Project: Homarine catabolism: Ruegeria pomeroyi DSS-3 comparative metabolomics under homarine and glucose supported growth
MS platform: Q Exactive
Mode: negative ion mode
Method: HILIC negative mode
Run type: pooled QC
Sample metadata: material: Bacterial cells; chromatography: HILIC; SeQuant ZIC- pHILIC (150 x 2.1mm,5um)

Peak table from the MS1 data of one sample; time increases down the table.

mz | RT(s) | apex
82.0285 | 1228 | 2.0e5
136.0505 | 1228 | 1.7e5
61.0169 | 1229 | 1.7e5
122.0348 | 1229 | 1.6e5
105.0445 | 1229 | 1.4e5
94.9917 | 1229 | 1.5e5
96.9588 | 1230 | 1.9e5
61.0173 | 1230 | 1.1e5
81.0445 | 1231 | 2.7e5
122.0348 | 1231 | 1.8e5
98.0235 | 1232 | 1.6e5
61.0167 | 1232 | 1.3e5
61.0006 | 1233 | 7.9e4
61.0168 | 1233 | 1.4e5
101.0595 | 1235 | 7.3e4
90.0084 | 1235 | 6.5e4
80.9639 | 1235 | 1.5e5
122.0348 | 1237 | 1.4e5
96.9684 | 1237 | 1.2e5
183.1119 | 1237 | 2.5e5
112.9843 | 1238 | 1.9e5
61.0173 | 1238 | 1.5e5
61.0165 | 1238 | 1.5e5
81.0445 | 1239 | 2.8e5
76.9687 | 1239 | 1.7e5
61.0166 | 1241 | 1.6e5
96.9588 | 1241 | 1.9e5
143.1067 | 1241 | 8.0e4
68.0129 | 1242 | 2.5e5
92.0241 | 1242 | 2.2e5
136.0505 | 1242 | 2.1e5
122.0348 | 1242 | 2.1e5
134.0348 | 1242 | 1.8e5
105.0445 | 1242 | 1.6e5
66.0084 | 1242 | 9.9e4
146.0349 | 1242 | 5.8e4
82.0285 | 1243 | 2.2e5
86.0234 | 1243 | 1.6e5
111.0551 | 1243 | 8.8e4
137.0345 | 1243 | 7.0e4
92.0242 | 1243 | 2.0e5
98.0234 | 1243 | 1.5e5
94.9917 | 1244 | 1.6e5
61.0165 | 1245 | 2.0e5
143.9145 | 1245 | 6.2e4
81.0445 | 1245 | 2.8e5
82.0285 | 1245 | 2.2e5
98.0234 | 1245 | 1.7e5
105.0445 | 1246 | 1.5e5
96.9588 | 1246 | 2.0e5
80.9639 | 1247 | 1.5e5
61.0167 | 1248 | 1.4e5
98.0234 | 1250 | 1.7e5
101.0595 | 1251 | 7.4e4
68.0129 | 1251 | 1.9e5
61.0170 | 1252 | 7.3e4
98.0235 | 1252 | 1.7e5
95.9789 | 1252 | 1.1e5
80.9639 | 1252 | 1.5e5
112.9843 | 1253 | 1.6e5
122.0347 | 1253 | 1.4e5
61.0167 | 1254 | 8.3e4
105.0445 | 1255 | 1.4e5
94.9917 | 1256 | 1.8e5
82.0285 | 1256 | 2.3e5
107.0431 | 1256 | 9.6e4
76.9687 | 1256 | 1.7e5
81.0445 | 1257 | 2.9e5
120.0555 | 1257 | 1.6e5
130.0399 | 1257 | 1.2e5
80.9639 | 1258 | 1.6e5
122.0348 | 1258 | 1.5e5
61.0167 | 1259 | 1.4e5
122.0347 | 1259 | 1.3e5
98.0235 | 1261 | 1.6e5
96.9588 | 1263 | 1.8e5
61.0165 | 1264 | 1.1e5
122.0348 | 1264 | 1.9e5
61.0173 | 1264 | 7.1e4
91.0208 | 1264 | 8.2e4
96.0078 | 1264 | 5.6e4
82.0285 | 1266 | 2.1e5
122.0348 | 1266 | 1.8e5
95.9789 | 1266 | 1.2e5
98.0235 | 1267 | 1.9e5
122.0348 | 1269 | 1.8e5
136.0505 | 1269 | 2.1e5
86.0235 | 1269 | 1.6e5
95.0238 | 1269 | 1.3e5
112.9843 | 1270 | 1.7e5
61.0174 | 1270 | 9.7e4
61.0166 | 1270 | 2.4e5
91.0292 | 1270 | 2.0e5
75.0075 | 1270 | 1.2e5
82.0285 | 1272 | 1.8e5
101.0595 | 1273 | 8.0e4
68.0129 | 1274 | 2.5e5
86.0235 | 1274 | 1.6e5
66.0085 | 1274 | 1.0e5
122.0348 | 1274 | 1.8e5
